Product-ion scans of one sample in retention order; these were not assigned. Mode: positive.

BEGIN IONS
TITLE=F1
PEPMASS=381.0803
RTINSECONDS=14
118.0848 2
266.1651 2
381.0808 100
END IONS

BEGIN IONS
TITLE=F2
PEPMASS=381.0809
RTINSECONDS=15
118.0866 18
119.0897 2
140.0669 3
156.0405 3
263.1697 2
266.1659 4
267.1606 2
381.0794 100
END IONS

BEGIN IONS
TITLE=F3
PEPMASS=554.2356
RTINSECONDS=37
166.0871 8
178.0874 5
264.1238 14
292.1188 27
293.1224 5
310.1296 100
311.1328 17
328.1402 19
END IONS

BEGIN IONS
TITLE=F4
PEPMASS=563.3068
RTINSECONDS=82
145.0976 41
155.0827 23
171.0769 40
173.0934 73
173.1308 44
201.1247 33
203.1397 32
238.1204 36
256.1313 66
284.1604 24
325.1530 67
343.1624 100
361.1740 33
456.2463 22
END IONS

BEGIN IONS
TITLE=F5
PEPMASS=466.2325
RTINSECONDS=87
136.0767 100
137.0799 11
147.0453 5
181.0981 36
182.1025 5
183.1145 11
202.0872 5
258.0776 6
275.1031 8
285.1577 5
292.1302 19
END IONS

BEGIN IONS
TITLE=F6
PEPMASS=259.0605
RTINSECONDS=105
98.0962 31
107.0490 38
136.0778 60
139.0387 35
151.0856 27
163.0757 30
170.0585 31
197.1273 40
200.0734 88
214.0866 26
214.1244 100
215.1290 28
242.1209 73
257.1465 29
END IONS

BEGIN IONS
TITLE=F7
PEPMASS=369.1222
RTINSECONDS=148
84.0442 4
117.0340 6
120.0811 9
130.0532 6
145.0307 55
146.0337 5
148.0636 5
149.0638 13
163.0406 4
177.0568 100
178.0603 10
197.1288 13
367.1736 5
END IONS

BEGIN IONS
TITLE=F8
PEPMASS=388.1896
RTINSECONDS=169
129.1155 18
147.1268 77
173.1058 58
267.1053 15
278.0610 15
293.0847 66
295.0998 100
296.1042 18
298.1579 13
307.1634 88
307.6632 25
321.0794 99
322.0819 20
388.1895 49
END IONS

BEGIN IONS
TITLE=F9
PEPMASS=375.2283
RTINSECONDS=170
129.1125 18
140.0720 19
147.1259 72
155.0947 23
173.1047 60
219.0932 18
247.0777 18
263.0735 61
265.0882 78
283.1509 18
291.0680 100
292.0710 24
292.1568 73
373.1817 49
END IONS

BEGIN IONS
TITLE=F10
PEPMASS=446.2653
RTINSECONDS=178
86.0984 68
116.0735 14
133.0623 22
143.1197 40
158.1206 18
159.0775 14
171.1152 35
173.1309 100
174.1330 13
201.1253 46
216.0990 17
228.1357 33
229.1223 16
246.1476 13
END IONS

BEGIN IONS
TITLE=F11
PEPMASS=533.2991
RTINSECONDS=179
86.0987 32
143.1198 21
157.0992 24
171.1143 37
173.1291 14
193.0840 32
200.1402 23
201.1263 23
228.1365 100
243.1372 21
270.1446 14
313.2287 42
439.2187 16
531.2573 16
END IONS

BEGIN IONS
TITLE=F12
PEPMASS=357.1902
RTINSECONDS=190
98.0623 11
114.1045 13
131.1315 43
157.1113 35
171.0477 8
237.0949 11
247.0789 13
263.0751 34
265.0902 100
266.0937 17
276.1628 58
291.0699 82
292.0732 15
357.1901 11
END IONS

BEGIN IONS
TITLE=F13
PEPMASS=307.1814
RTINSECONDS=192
117.0355 5
145.0310 40
147.1264 7
149.0625 5
177.0575 100
178.0612 10
278.0617 8
293.0851 11
295.1007 6
307.1805 7
END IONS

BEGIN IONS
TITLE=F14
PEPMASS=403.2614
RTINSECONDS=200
86.0987 48
142.1249 15
143.1221 7
152.1104 10
169.1376 8
187.1476 100
188.1503 10
189.1266 25
197.1313 30
198.1331 7
215.1429 25
240.1407 12
282.1634 6
299.1902 18
END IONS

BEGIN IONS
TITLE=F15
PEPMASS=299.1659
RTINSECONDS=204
147.1267 60
173.1065 22
201.0584 12
207.0839 12
235.0792 21
263.0741 16
265.0905 10
267.1059 16
277.0910 13
278.0621 91
279.0654 17
293.0858 100
294.0895 17
295.1011 54
END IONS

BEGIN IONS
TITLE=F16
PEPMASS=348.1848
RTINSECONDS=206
131.1319 23
157.1112 23
204.1015 27
235.0790 16
237.0953 18
247.0795 24
263.0749 68
265.0904 93
266.0937 18
275.1762 32
291.0699 100
292.0740 19
301.1556 17
348.1844 23
END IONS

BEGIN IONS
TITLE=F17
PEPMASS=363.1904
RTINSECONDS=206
98.0624 16
131.1305 23
157.1113 27
204.1018 26
267.1060 20
275.1750 34
278.0615 36
293.0863 94
294.0885 17
295.1014 100
296.1051 20
301.1570 19
321.0814 89
363.1895 27
END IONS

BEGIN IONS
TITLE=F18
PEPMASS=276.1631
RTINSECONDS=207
98.0623 12
114.1050 23
131.1317 45
157.1115 40
171.0476 20
207.0845 27
219.0845 28
235.0795 48
237.0954 27
247.0803 39
263.0751 91
264.0787 16
265.0907 100
266.0940 16
END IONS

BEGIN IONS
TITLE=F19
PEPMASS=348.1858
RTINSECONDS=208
131.1318 24
157.1119 29
204.1023 32
235.0806 23
237.0960 22
247.0802 32
263.0749 82
265.0912 100
266.0924 18
275.1760 35
276.1656 18
291.0711 99
292.0728 18
348.1867 27
END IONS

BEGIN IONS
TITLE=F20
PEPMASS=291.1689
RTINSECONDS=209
98.0624 14
114.1050 22
131.1319 42
157.1115 38
201.0590 14
207.0843 14
235.0797 27
252.0828 9
263.0752 24
265.0904 9
267.1065 25
277.0909 18
278.0628 100
279.0663 19
END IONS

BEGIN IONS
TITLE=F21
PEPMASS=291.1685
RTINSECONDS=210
98.0621 13
114.1049 22
131.1317 39
157.1115 37
201.0590 14
207.0839 15
235.0791 27
252.0823 9
263.0748 22
265.0898 9
267.1066 25
277.0905 18
278.0624 100
279.0660 18
END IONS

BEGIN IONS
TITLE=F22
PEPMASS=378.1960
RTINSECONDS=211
98.0628 16
131.1317 16
157.1113 26
201.0598 15
204.1019 18
216.0920 100
275.1771 26
293.0856 17
307.1018 26
323.0976 27
325.1115 49
351.0924 66
352.0942 15
378.1956 24
END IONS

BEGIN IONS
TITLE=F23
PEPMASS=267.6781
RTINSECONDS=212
103.0561 25
112.0861 4
120.0829 100
121.0876 8
130.0675 12
175.1219 14
193.1383 7
239.1537 8
END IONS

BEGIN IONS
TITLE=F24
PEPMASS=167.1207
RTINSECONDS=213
84.9641 7
109.0538 22
109.0806 11
111.0562 7
121.0655 5
137.0738 100
151.0928 5
152.0970 47
167.1209 17
END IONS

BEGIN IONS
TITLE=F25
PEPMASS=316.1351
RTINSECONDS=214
130.0679 27
132.0842 16
146.0633 41
149.0636 14
159.0945 27
185.0744 27
188.0736 70
211.0900 100
212.0942 14
225.1053 14
239.0860 85
240.0889 15
283.1131 91
284.1175 18
END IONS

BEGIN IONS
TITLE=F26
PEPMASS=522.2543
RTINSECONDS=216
116.0737 22
120.0827 48
136.0782 36
166.0918 20
181.0999 23
213.1261 100
246.1168 25
264.1281 83
295.1475 43
343.1713 84
438.2099 31
486.2294 52
487.2280 20
522.2595 22
END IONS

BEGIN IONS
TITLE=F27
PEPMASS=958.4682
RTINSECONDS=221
173.0951 17
428.1856 6
787.3725 10
787.8775 9
814.3834 6
822.8906 14
823.3903 17
823.8964 7
872.4295 20
872.9285 16
873.4292 10
900.9364 8
901.4384 8
958.4683 100
END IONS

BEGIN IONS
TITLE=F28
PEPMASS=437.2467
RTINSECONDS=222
70.0680 14
86.0991 35
116.0729 86
120.0830 24
177.0574 7
181.1004 100
182.1028 14
209.0962 74
210.0991 8
229.1604 16
233.1697 8
245.1327 16
434.2435 8
435.2015 9
END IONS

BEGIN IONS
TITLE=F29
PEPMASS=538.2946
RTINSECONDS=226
70.0675 32
86.0988 45
110.0746 24
116.0719 46
120.0827 46
136.0794 26
183.1529 86
185.1674 37
211.1499 31
213.1269 100
213.1614 30
292.1324 43
310.1458 77
379.0867 30
END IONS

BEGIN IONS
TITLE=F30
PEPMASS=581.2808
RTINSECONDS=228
70.0675 7
86.0988 5
120.0835 34
181.1013 15
209.0952 12
226.1224 100
227.1255 13
245.1322 6
295.1008 47
296.1058 8
321.0814 21
373.1933 13
539.3068 23
540.3131 7
END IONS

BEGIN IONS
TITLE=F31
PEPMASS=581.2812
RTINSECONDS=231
70.0675 8
86.0983 5
120.0829 38
181.1012 15
209.0946 11
213.1274 6
226.1229 100
227.1239 9
287.0595 9
295.1019 14
321.0806 6
373.1918 19
374.1978 8
579.2672 6
END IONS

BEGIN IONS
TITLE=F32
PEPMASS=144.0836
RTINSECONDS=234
89.0410 7
90.0499 4
91.0565 19
103.0571 4
105.0468 4
115.0563 65
116.0625 21
117.0604 46
118.0654 5
127.0552 9
128.0527 9
129.0588 4
142.0678 23
144.0827 100
END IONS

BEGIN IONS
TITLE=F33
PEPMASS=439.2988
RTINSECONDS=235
70.0681 7
86.0986 22
116.0733 21
120.0831 7
183.1526 100
184.1559 17
185.1681 31
199.1846 7
209.0974 11
211.1473 72
212.1507 12
213.1629 24
229.1587 17
324.2338 9
END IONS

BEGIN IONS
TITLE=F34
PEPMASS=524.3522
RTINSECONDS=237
86.0992 17
116.0736 19
120.0846 19
136.0781 11
169.1371 78
197.1319 100
198.1315 16
213.1626 18
226.1227 10
310.2172 73
311.2222 22
381.2909 11
409.2889 14
522.2317 12
END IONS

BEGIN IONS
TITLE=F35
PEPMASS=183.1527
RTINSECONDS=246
72.0831 100
109.0783 4
137.0735 28
138.0795 13
151.0904 6
152.0990 7
153.1069 7
END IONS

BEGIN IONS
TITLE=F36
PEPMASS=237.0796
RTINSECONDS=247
109.0308 29
122.0604 5
127.0411 16
145.0698 5
147.1026 4
148.0786 5
155.0369 100
162.0964 4
195.0728 8
206.0874 56
207.0943 26
208.0970 6
235.0916 43
237.0829 5
END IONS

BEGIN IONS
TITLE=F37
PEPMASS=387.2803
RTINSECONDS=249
178.1252 19
196.1335 4
205.1351 100
206.1375 11
368.2072 5
END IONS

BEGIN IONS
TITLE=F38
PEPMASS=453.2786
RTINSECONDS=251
86.0989 87
87.1033 9
116.0731 100
120.0835 12
181.1027 18
183.1521 9
188.0701 7
197.1306 63
199.1838 43
211.1497 7
225.1248 10
227.1805 23
229.1583 27
451.2239 14
END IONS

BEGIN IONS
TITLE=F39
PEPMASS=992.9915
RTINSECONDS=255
173.1333 15
201.1274 17
213.1275 11
226.1233 11
283.1428 9
883.9232 11
892.4288 100
892.9281 87
893.4309 53
893.9318 23
894.4332 9
943.4586 8
990.5505 14
992.9879 55
END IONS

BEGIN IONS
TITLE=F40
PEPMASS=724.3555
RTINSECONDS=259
110.0731 22
120.0827 15
143.0849 13
156.0791 100
217.1370 31
245.1330 32
255.1488 33
316.2096 19
322.1848 37
441.2569 20
469.2514 26
499.2750 36
500.2793 16
722.3547 12
END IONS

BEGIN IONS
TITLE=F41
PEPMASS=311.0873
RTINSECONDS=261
92.0522 14
108.0468 31
154.0648 9
155.0726 7
156.0147 45
156.0804 100
157.0830 7
173.0624 8
218.0274 9
230.0843 4
245.1087 15
311.0869 25
END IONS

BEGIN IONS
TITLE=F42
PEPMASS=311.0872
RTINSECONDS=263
92.0519 18
108.0470 37
127.0528 4
141.0560 4
154.0645 12
155.0716 8
156.0148 40
156.0802 100
157.0829 7
173.0620 8
218.0275 8
230.0842 5
245.1084 12
311.0868 19
END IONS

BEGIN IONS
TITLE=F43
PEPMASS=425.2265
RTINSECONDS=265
131.1303 4
157.1122 4
175.0428 6
201.0576 7
207.0836 5
235.0797 15
252.0821 6
263.0744 16
267.1067 23
268.1100 6
277.0910 14
295.1019 100
296.1053 19
425.2264 31
END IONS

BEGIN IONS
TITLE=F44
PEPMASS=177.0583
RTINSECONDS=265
103.0575 16
105.0488 10
131.0547 11
132.0571 5
133.0590 5
134.0646 5
159.0446 11
175.0904 7
177.0580 100
END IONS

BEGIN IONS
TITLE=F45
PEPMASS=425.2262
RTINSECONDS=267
144.0815 8
188.0731 9
201.0588 13
235.0780 21
236.0871 8
252.0848 14
263.0743 20
264.0773 8
267.1053 28
277.0912 18
295.1014 100
296.1069 27
423.2483 10
425.2264 45
END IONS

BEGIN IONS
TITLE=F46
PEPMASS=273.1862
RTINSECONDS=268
115.0568 12
130.0527 13
155.0884 4
165.0727 35
166.0758 6
167.0755 22
168.0825 6
180.0840 27
181.0897 9
182.0997 100
183.1033 18
210.0957 27
211.0999 4
228.1062 18
END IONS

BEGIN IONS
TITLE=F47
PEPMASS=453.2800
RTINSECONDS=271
70.0685 13
86.0990 31
181.1009 100
182.1040 11
183.1528 9
197.1333 11
209.0969 68
245.1919 29
246.1996 8
294.1891 9
307.1023 8
325.1143 13
451.1703 8
451.2427 9
END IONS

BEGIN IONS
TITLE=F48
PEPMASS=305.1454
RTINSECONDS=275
149.0635 5
205.0799 8
206.0890 21
207.0970 7
217.0796 4
229.0547 4
234.0856 6
235.0925 10
243.1048 5
263.0867 100
281.0981 9
303.0552 26
END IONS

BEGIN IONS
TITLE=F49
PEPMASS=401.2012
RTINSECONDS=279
107.0530 5
167.0776 4
216.0767 3
216.1048 3
225.1702 4
237.1169 4
339.1982 3
365.1839 4
383.1915 65
384.1914 13
385.1885 5
399.1733 5
399.2188 3
401.2027 100
END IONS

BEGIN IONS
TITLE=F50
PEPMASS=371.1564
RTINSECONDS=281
137.0617 14
147.0493 16
175.0835 7
179.0383 100
180.0379 9
191.0384 40
193.0513 9
197.0499 7
233.0864 77
234.0897 8
251.0935 10
311.0992 11
353.1494 12
371.1545 11
END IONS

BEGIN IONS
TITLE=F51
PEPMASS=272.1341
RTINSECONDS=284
83.0520 7
95.0527 7
111.0474 30
118.0679 5
132.0474 27
132.0834 33
142.0678 12
157.1010 7
160.0787 100
161.0814 9
END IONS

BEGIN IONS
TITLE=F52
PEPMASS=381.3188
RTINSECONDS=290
141.1067 12
145.1051 11
157.1006 100
191.1478 9
193.1324 11
201.1302 10
217.0894 11
217.1276 15
225.1663 33
235.1363 17
259.1389 11
328.2650 12
346.2788 17
363.3029 10
END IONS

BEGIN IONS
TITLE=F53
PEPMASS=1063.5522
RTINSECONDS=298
147.0686 27
253.2009 38
271.2110 26
395.3020 17
413.3134 27
431.3235 31
575.3676 20
579.3268 25
593.3793 55
594.3837 18
721.4308 59
722.4310 25
739.4396 100
740.4453 43
END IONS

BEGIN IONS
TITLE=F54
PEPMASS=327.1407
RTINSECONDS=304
129.0735 8
156.0842 100
157.0898 9
166.1278 10
168.1053 5
184.0803 41
212.0762 26
213.0803 4
315.0592 13
END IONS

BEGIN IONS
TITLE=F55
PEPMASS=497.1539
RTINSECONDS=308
95.0626 8
178.1377 4
192.1523 6
220.1485 26
315.0572 6
316.0612 6
331.0878 100
332.0911 18
438.2825 10
END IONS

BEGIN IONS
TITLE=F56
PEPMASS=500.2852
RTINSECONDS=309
95.0629 47
112.0895 13
178.1371 13
192.1534 34
220.1489 100
221.1525 16
327.2044 12
331.0884 44
332.0927 14
342.2249 8
354.1882 13
369.2123 17
370.2197 11
438.2849 29
END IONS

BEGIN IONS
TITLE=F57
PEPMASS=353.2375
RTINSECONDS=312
143.0837 3
167.1225 2
211.1480 2
231.0980 2
247.0910 4
259.1253 3
269.1112 11
270.1140 2
273.1092 2
287.1232 11
288.1290 3
333.1783 4
351.1944 11
353.2375 100
END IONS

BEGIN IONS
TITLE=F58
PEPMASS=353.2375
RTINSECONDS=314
83.0878 3
131.0042 3
217.0782 3
235.1397 3
247.0900 2
251.0911 3
259.1264 4
269.1083 3
270.1146 3
287.1233 5
333.1851 3
351.1985 7
351.2207 11
353.2372 100
END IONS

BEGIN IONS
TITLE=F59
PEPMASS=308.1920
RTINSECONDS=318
91.0560 4
119.0521 13
123.0464 23
136.0784 100
137.0820 9
147.0469 10
165.0581 42
182.0852 13
END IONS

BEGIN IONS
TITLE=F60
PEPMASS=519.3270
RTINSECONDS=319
97.0783 10
114.1051 65
131.1316 60
175.1223 15
197.1801 12
222.1647 36
327.2017 10
440.2988 33
441.3038 14
457.3289 10
458.3126 10
475.3368 100
476.3394 30
519.3276 42
END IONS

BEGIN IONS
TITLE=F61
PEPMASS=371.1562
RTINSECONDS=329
143.0850 14
195.0332 100
196.0389 8
209.0515 14
211.1490 13
217.0474 7
251.0993 5
295.1017 6
315.0914 10
END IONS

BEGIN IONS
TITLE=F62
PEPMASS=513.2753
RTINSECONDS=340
129.0622 3
168.1080 4
183.1038 4
241.1079 5
273.1757 3
295.1527 11
332.3067 4
337.2112 4
355.2217 5
369.1992 3
441.1642 3
441.2183 20
442.2230 4
513.2758 100
END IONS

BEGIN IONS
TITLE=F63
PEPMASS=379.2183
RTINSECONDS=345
167.0372 21
179.0378 16
179.0751 11
203.0744 10
221.0847 94
222.0873 11
239.0953 58
251.0967 27
257.1220 8
265.1483 16
275.1325 32
293.1433 100
294.1466 15
311.1557 12
END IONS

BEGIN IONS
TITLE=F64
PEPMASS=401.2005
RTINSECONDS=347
178.1626 6
220.1708 7
271.1026 6
287.0527 7
289.1146 8
332.1303 45
333.1297 7
345.1031 7
355.0889 7
358.0724 7
373.0622 9
373.0999 100
374.1040 20
388.1264 14
END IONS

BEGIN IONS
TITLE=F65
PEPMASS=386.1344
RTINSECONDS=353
156.0143 10
165.0586 57
215.0978 9
217.0527 14
229.1131 74
230.1190 41
231.1272 22
232.1243 11
246.0572 11
273.0747 21
301.0686 100
303.0677 10
320.1545 9
386.1358 42
END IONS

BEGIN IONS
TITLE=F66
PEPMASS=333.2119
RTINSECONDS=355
105.0358 14
106.0399 6
107.0881 5
121.1033 6
149.0178 10
149.0625 100
150.0672 7
333.2101 5
END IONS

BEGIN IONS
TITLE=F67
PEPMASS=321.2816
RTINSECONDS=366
127.0750 5
139.0775 6
209.1543 100
210.1543 13
321.2818 16
END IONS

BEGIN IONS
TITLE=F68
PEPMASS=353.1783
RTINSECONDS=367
131.0023 7
149.0146 6
255.0675 5
297.1138 100
298.1192 12
353.1809 12
END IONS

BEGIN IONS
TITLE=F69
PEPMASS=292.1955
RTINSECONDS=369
79.0576 5
103.0566 9
120.0829 100
121.0886 4
149.0131 7
166.0871 12
181.0152 17
207.0702 6
235.0618 26
236.0637 5
237.0818 9
END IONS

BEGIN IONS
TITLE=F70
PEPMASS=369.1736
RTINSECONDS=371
205.0897 5
281.1436 5
299.1363 5
311.1293 12
351.1597 48
352.1650 10
353.1733 7
369.1740 100
END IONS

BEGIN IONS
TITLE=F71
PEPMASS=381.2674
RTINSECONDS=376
127.0788 10
147.0859 10
191.1433 9
205.0892 11
221.0839 10
235.1339 12
259.1346 12
261.1530 11
271.1384 10
273.1544 9
289.1446 17
327.2021 9
345.2168 11
381.2657 100
END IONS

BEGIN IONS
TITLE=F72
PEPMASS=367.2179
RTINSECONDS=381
161.0627 6
167.0367 64
189.0583 5
207.0687 84
208.0721 15
223.1017 42
224.1018 4
225.0790 100
226.0837 7
END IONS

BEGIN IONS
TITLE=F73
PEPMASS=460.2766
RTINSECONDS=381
119.0875 100
120.0898 14
135.0829 48
199.1136 13
213.1314 16
219.1043 15
267.1076 11
283.1395 15
311.1299 11
311.1696 18
317.1814 17
327.1680 17
353.1786 15
457.2326 14
END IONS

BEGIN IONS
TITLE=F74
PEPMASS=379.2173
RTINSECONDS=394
149.0616 20
167.0367 31
179.0373 8
203.0746 8
209.0842 8
221.0839 69
222.0876 8
223.1003 8
239.0954 100
240.0984 10
275.1313 9
293.1437 24
311.1527 62
312.1552 13
END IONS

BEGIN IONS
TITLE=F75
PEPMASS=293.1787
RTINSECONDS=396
137.0606 10
163.0781 16
175.0780 17
177.0943 8
179.0364 35
179.0729 17
183.0325 12
191.0737 11
203.0732 18
221.0843 100
222.0863 6
239.0949 98
240.0955 7
275.1687 17
END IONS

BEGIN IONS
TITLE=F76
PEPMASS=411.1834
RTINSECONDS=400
133.0659 25
201.0552 7
202.0592 6
216.0779 100
217.0826 12
234.0875 6
309.1103 8
337.0999 8
345.1185 6
369.1505 7
371.1871 13
387.1515 7
405.1658 18
411.1841 42
END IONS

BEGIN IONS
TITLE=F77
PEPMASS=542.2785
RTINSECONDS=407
195.0907 78
225.0786 26
263.1306 17
275.1312 16
309.1045 16
327.1143 21
331.1952 26
337.0999 15
350.1703 23
359.1743 26
387.1537 47
405.1649 100
406.1681 18
423.1760 59
END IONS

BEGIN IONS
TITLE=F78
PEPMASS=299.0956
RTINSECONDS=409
109.1033 4
151.0432 4
179.0370 100
180.0409 8
240.2727 5
254.2879 39
266.2879 14
284.2990 49
END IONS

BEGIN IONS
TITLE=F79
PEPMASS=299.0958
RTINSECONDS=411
95.0878 18
109.1023 9
179.0353 68
180.0389 5
240.2700 21
254.2874 100
266.2870 32
284.2983 99
285.3003 7
END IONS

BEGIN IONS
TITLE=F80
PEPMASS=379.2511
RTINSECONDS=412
149.0147 3
221.0801 5
223.0962 3
239.0943 13
319.2277 18
320.2267 4
379.2518 100
END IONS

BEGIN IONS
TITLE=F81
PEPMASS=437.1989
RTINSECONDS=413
203.0717 14
217.0874 49
219.1052 18
221.0838 33
257.1223 29
273.1510 34
275.1300 75
277.1466 22
289.1483 25
303.1646 17
330.1496 31
331.1559 21
333.1709 15
437.2005 100
END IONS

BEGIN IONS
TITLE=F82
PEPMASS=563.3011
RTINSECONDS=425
227.0932 26
239.0946 33
331.1598 30
340.1659 27
341.1300 20
345.2103 48
364.1843 27
364.6852 21
373.1887 44
373.6905 28
401.1689 52
419.1783 100
420.1833 25
437.1895 66
END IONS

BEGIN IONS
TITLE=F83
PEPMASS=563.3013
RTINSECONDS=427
227.0943 29
239.0935 52
289.1447 19
331.1538 21
340.1652 22
341.1362 25
345.2125 37
346.2142 19
351.1124 21
364.1831 31
373.1903 34
401.1681 50
419.1802 100
437.1890 66
END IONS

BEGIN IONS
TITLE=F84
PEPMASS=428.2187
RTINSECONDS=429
260.0688 100
261.0739 18
309.1052 8
316.1318 91
317.1336 16
333.1056 8
335.1228 11
351.1176 7
385.2006 19
387.1444 8
405.1626 11
419.1838 29
420.1843 10
423.1734 9
END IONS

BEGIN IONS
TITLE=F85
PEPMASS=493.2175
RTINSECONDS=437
271.0537 13
293.1116 11
323.1239 18
341.1331 21
351.1117 11
357.1259 23
359.1435 13
401.1671 39
419.1790 100
420.1825 28
437.1905 62
438.1933 15
455.2013 13
493.2216 14
END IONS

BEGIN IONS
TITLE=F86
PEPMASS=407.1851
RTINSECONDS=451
225.0478 6
253.0471 8
254.0564 5
269.0423 16
270.0470 5
282.0505 6
407.1853 100
END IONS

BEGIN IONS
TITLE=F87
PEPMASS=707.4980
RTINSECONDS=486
365.1078 9
707.4931 100
END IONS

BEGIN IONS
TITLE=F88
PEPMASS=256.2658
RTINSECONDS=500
88.0787 5
102.0951 8
124.9986 5
131.0029 9
149.0126 16
167.0248 7
256.2661 100
END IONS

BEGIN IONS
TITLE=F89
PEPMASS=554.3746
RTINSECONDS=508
447.2983 5
551.3649 5
554.3748 100
END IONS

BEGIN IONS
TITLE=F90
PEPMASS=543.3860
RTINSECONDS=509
133.0886 100
177.1153 32
327.2050 39
331.2172 15
365.0970 23
447.2932 15
505.3440 15
END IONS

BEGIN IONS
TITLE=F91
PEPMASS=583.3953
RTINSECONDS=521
389.2542 4
401.1678 5
419.1717 4
505.3325 6
583.3980 100
END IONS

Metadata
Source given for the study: food fermentation metagenome
Mass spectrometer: maXis
Preparation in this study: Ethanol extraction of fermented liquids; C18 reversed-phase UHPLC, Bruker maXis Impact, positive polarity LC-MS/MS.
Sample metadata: setting: beverage; food ontology: complex; extract: ethanol; method: C18 RP-UHPLC, positive mode, maXis Impact; material: Beer
Dataset: GFOP - Food - Plate3 fermentedLQ
Repository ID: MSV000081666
